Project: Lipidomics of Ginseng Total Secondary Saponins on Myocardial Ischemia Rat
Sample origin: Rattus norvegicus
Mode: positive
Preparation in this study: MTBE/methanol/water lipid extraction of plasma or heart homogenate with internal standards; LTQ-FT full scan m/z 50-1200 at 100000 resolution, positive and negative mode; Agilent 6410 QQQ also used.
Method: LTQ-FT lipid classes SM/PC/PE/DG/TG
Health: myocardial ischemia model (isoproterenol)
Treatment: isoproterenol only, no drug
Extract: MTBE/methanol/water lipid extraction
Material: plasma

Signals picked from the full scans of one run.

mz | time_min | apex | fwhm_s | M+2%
701.494 | 2.86 | 1.2e3 | 5 | -
702.498 | 3.08 | 1.6e3 | 7 | -
701.494 | 3.13 | 2.8e3 | 10 | -
588.410 | 3.17 | 3.9e3 | 8 | -
566.428 | 3.39 | 2.0e3 | 9 | -
927.662 | 3.48 | 4.7e3 | 5 | -
815.582 | 3.79 | 3.3e3 | 12 | -
588.410 | 3.88 | 2.3e3 | 12 | -
566.428 | 4.44 | 1.1e3 | 8 | -
588.410 | 4.50 | 7.6e2 | 7 | -
483.343 | 4.97 | 2.9e3 | 7 | -
792.595 | 5.17 | 1.9e3 | 21 | -
703.500 | 5.63 | 2.3e3 | 28 | -
431.277 | 5.70 | 4.0e3 | 5 | -
696.538 | 5.70 | 3.1e3 | 9 | -
566.428 | 5.74 | 2.1e3 | 16 | -
809.621 | 5.81 | 1.3e3 | 9 | -
927.663 | 5.83 | 2.2e3 | 15 | -
589.413 | 5.94 | 1.4e3 | 10 | -
594.161 | 6.04 | 2.7e3 | 14 | -
589.413 | 6.46 | 1.6e3 | 27 | -
793.600 | 6.54 | 1.5e3 | 16 | -
566.428 | 6.61 | 1.9e3 | 15 | -
701.470 | 6.70 | 1.2e3 | 11 | -
816.586 | 6.77 | 1.9e3 | 9 | -
589.412 | 7.10 | 1.6e3 | 11 | -
786.202 | 7.16 | 4.1e3 | 5 | -
701.471 | 7.32 | 1.4e3 | 23 | -
816.584 | 7.33 | 4.0e3 | 13 | -
566.428 | 7.33 | 2.9e3 | 19 | -
681.518 | 7.33 | 2.4e3 | 14 | -
588.410 | 7.37 | 5.1e3 | 40 | -
927.662 | 7.44 | 4.5e3 | 20 | -
496.340 | 7.46 | 5.3e3 | 9 | -
566.428 | 7.54 | 3.7e3 | 5 | -
522.254 | 8.37 | 5.1e3 | 10 | -
522.312 | 8.37 | 5.0e3 | 9 | -
522.390 | 8.37 | 4.7e3 | 7 | -
522.299 | 8.37 | 3.9e3 | 9 | -
420.259 | 8.53 | 4.2e3 | 7 | -
567.431 | 8.73 | 1.6e3 | 5 | -
588.410 | 8.75 | 5.4e3 | 21 | -
566.427 | 8.75 | 2.4e3 | 9 | -
601.335 | 8.76 | 4.1e3 | 4 | -
618.361 | 8.76 | 4.1e3 | 5 | -
589.412 | 8.80 | 2.4e3 | 5 | -
537.374 | 8.84 | 4.3e3 | 6 | -
594.160 | 8.84 | 2.6e3 | 10 | -
696.539 | 8.90 | 4.7e3 | 14 | -
496.340 | 9.41 | 4.0e3 | 13 | -
681.518 | 9.53 | 3.4e3 | 8 | -
697.540 | 9.56 | 2.1e3 | 5 | -
466.329 | 9.63 | 3.7e3 | 5 | -
814.545 | 9.84 | 3.3e3 | 10 | -
1008.744 | 10.07 | 1.7e3 | 6 | -
920.689 | 10.12 | 4.4e3 | 6 | -
788.609 | 10.21 | 5.5e3 | 10 | -
697.541 | 10.29 | 3.0e3 | 9 | -
681.517 | 10.53 | 4.8e3 | 9 | -
679.489 | 10.65 | 1.6e3 | 19 | -
1036.773 | 10.77 | 5.5e3 | 5 | -
545.402 | 10.86 | 4.8e3 | 9 | -
463.319 | 10.89 | 4.2e3 | 12 | -
426.218 | 10.92 | 2.7e3 | 11 | -
703.501 | 10.97 | 4.4e3 | 4 | -
681.518 | 10.99 | 3.2e3 | 18 | -
441.188 | 11.25 | 3.6e3 | 12 | -
817.558 | 11.32 | 4.8e3 | 9 | -
810.626 | 11.38 | 2.2e3 | 6 | -
885.578 | 11.40 | 4.6e3 | 5 | -
490.345 | 11.40 | 3.7e3 | 6 | -
719.569 | 11.55 | 5.0e3 | 5 | -
419.316 | 11.57 | 3.4e3 | 6 | -
475.326 | 17.50 | 4.8e3 | 16 | -
679.493 | 17.55 | 3.7e3 | 12 | -
806.570 | 18.02 | 5.5e3 | 15 | -
922.788 | 18.07 | 4.3e3 | 11 | -
810.625 | 18.16 | 5.1e3 | 28 | -
920.769 | 18.24 | 5.0e3 | 28 | -
834.600 | 18.32 | 5.3e3 | 8 | -
804.546 | 18.32 | 4.1e3 | 10 | -
923.791 | 18.37 | 4.2e3 | 11 | -
873.773 | 18.38 | 4.4e3 | 5 | -
794.603 | 18.49 | 5.5e3 | 16 | -
703.501 | 18.57 | 5.4e3 | 7 | -
679.489 | 18.60 | 3.2e3 | 6 | -
920.771 | 18.75 | 2.8e3 | 6 | -
403.233 | 18.79 | 5.4e3 | 7 | -
1012.928 | 19.00 | 4.5e3 | 10 | -
622.575 | 19.02 | 4.1e3 | 10 | -
877.804 | 19.35 | 3.1e3 | 7 | -
834.601 | 19.46 | 4.3e3 | 21 | -
938.903 | 19.48 | 5.0e3 | 8 | -
717.467 | 19.60 | 3.5e3 | 10 | -
454.293 | 19.62 | 5.2e3 | 17 | -
679.488 | 19.67 | 3.9e3 | 7 | -
475.326 | 19.67 | 3.6e3 | 6 | -
815.492 | 19.92 | 4.2e3 | 9 | -
703.500 | 20.07 | 5.0e3 | 14 | -
679.489 | 20.11 | 2.8e3 | 24 | -
